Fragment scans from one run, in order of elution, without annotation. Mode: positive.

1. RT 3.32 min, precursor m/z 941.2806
- abundant (over 50%): 133.0820 / 177.1068
- less abundant (10 to 50%): 87.0420 / 89.0575 / 102.0647 / 124.0769 / 144.0727 / 146.0892 / 155.0943 / 166.0849 / 168.1021 / 175.0901 / 188.0977 / 210.1100 / 221.1318
- low abundance (up to 10%): 73.0271 / 80.0529 / 113.0566 / 117.0877 / 131.0667 / 134.0863 / 157.0810 / 178.1098 / 190.1141 / 199.1199 / 232.1225 / 265.1558 / 939.7460

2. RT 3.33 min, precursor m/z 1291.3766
- abundant (over 50%): 1291.3716
- less abundant (10 to 50%): 89.0573 / 133.0820 / 177.1070
- low abundance (up to 10%): 87.0417 / 102.0651 / 113.0572 / 117.0877 / 124.0773 / 131.0679 / 134.0858 / 144.0730 / 146.0895 / 159.0968 / 166.0853 / 168.1019 / 175.0911 / 188.0972 / 201.1055 / 210.1104 / 219.1156 / 221.1329 / 232.1230 / 265.1567 / 309.1822 / 1289.0323 / 1289.3718 / 1289.7068

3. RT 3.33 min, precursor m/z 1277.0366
- abundant (over 50%): 1277.0310
- less abundant (10 to 50%): 89.0577 / 133.0820 / 177.1068
- low abundance (up to 10%): 73.0270 / 87.0413 / 102.0650 / 113.0551 / 115.0708 / 117.0877 / 124.0764 / 131.0670 / 144.0730 / 146.0887 / 166.0858 / 175.0890 / 188.0974 / 201.1079 / 203.1227 / 210.1087 / 219.1165 / 221.1305 / 265.1539 / 1267.6627 / 1274.3374 / 1274.6907 / 1275.0275 / 1275.3575

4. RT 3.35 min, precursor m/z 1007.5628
- abundant (over 50%): 133.0827 / 1007.5491
- less abundant (10 to 50%): 89.0583 / 124.0775 / 144.0738 / 146.0900 / 166.0855 / 177.1082
- low abundance (up to 10%): 87.0428 / 102.0648 / 113.0572 / 117.0883 / 131.0674 / 134.0853 / 155.0950 / 159.0984 / 168.1027 / 175.0904 / 178.1107 / 188.0991 / 190.1149 / 199.1210 / 210.1118 / 221.1324 / 232.1238 / 254.1362 / 1005.7918 / 1006.0451

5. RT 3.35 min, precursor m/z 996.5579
- abundant (over 50%): 133.0826 / 996.5433
- less abundant (10 to 50%): 87.0419 / 89.0578 / 102.0655 / 117.0879 / 124.0782 / 144.0735 / 146.0901 / 168.1032 / 177.1075 / 221.1318
- low abundance (up to 10%): 73.0281 / 113.0574 / 131.0665 / 134.0861 / 155.0952 / 157.0810 / 159.0957 / 166.0852 / 175.0915 / 188.0978 / 210.1103 / 232.1232 / 254.1350 / 989.5297 / 994.7896 / 995.0372

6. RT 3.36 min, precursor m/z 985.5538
- abundant (over 50%): 133.0822 / 177.1076
- less abundant (10 to 50%): 87.0418 / 89.0580 / 102.0658 / 124.0775 / 131.0672 / 144.0728 / 155.0961 / 166.0853 / 175.0908 / 188.0992 / 221.1330
- low abundance (up to 10%): 73.0636 / 113.0559 / 117.0877 / 146.0905 / 157.0814 / 159.0981 / 168.1018 / 199.1176 / 210.1088 / 232.1236 / 254.1341 / 974.2870 / 983.5372 / 983.7809 / 984.0356

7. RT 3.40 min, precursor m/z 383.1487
- abundant (over 50%): 337.1084 / 383.1506
- less abundant (10 to 50%): 151.0376 / 258.1245 / 259.1339 / 267.0796 / 280.0806 / 281.0936 / 282.1009 / 294.1020 / 338.1132 / 339.1073
- low abundance (up to 10%): 231.1026 / 260.1389 / 266.0720 / 268.0759 / 269.0768 / 279.0798 / 283.0958 / 284.0987 / 296.0969 / 302.1406 / 322.0831 / 339.1598 / 340.1117

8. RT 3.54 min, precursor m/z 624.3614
- abundant (over 50%): 622.0264
- less abundant (10 to 50%): 540.0034
- low abundance (up to 10%): 477.9875

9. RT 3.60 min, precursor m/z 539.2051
- abundant (over 50%): 151.0389
- less abundant (10 to 50%): 133.0855 / 191.0699
- low abundance (up to 10%): 89.0602 / 124.0813 / 137.0593 / 166.0888 / 175.0757 / 177.1111 / 317.1172 / 321.1094 / 333.1126 / 335.1278 / 347.1280 / 349.1417 / 359.1279

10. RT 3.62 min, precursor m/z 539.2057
- abundant (over 50%): 137.0599 / 151.0388 / 191.0705
- less abundant (10 to 50%): 175.0751 / 187.0761 / 201.0898 / 303.1018 / 307.0964 / 317.1185 / 321.1127 / 333.1133 / 335.1272 / 347.1278 / 349.1424 / 359.1284
- low abundance (up to 10%): 89.0604 / 131.0483 / 133.0876 / 192.0730 / 313.0899 / 315.1046 / 318.1219 / 322.1140 / 334.1161 / 345.1118 / 348.1337 / 357.1133 / 521.1949

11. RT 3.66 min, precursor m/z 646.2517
- abundant (over 50%): 297.1123
- less abundant (10 to 50%): 137.0601 / 187.0757 / 201.0916 / 298.1159 / 321.1129 / 333.1124 / 335.1294
- low abundance (up to 10%): 175.0750 / 265.0867 / 299.1260 / 303.1022 / 307.0976 / 317.1163 / 323.1260 / 347.1279 / 349.1419 / 521.1953

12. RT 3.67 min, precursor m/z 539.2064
- abundant (over 50%): 137.0597 / 151.0393
- less abundant (10 to 50%): 175.0749 / 187.0751 / 191.0704 / 307.0966 / 317.1176 / 321.1127 / 333.1140 / 335.1268 / 347.1270 / 349.1438 / 359.1289
- low abundance (up to 10%): 163.0749 / 192.0721 / 201.0922 / 213.0914 / 217.0856 / 303.1023 / 315.1024 / 316.1059 / 318.1225 / 322.1154 / 336.1351 / 345.1101 / 348.1335 / 350.1477 / 521.1993
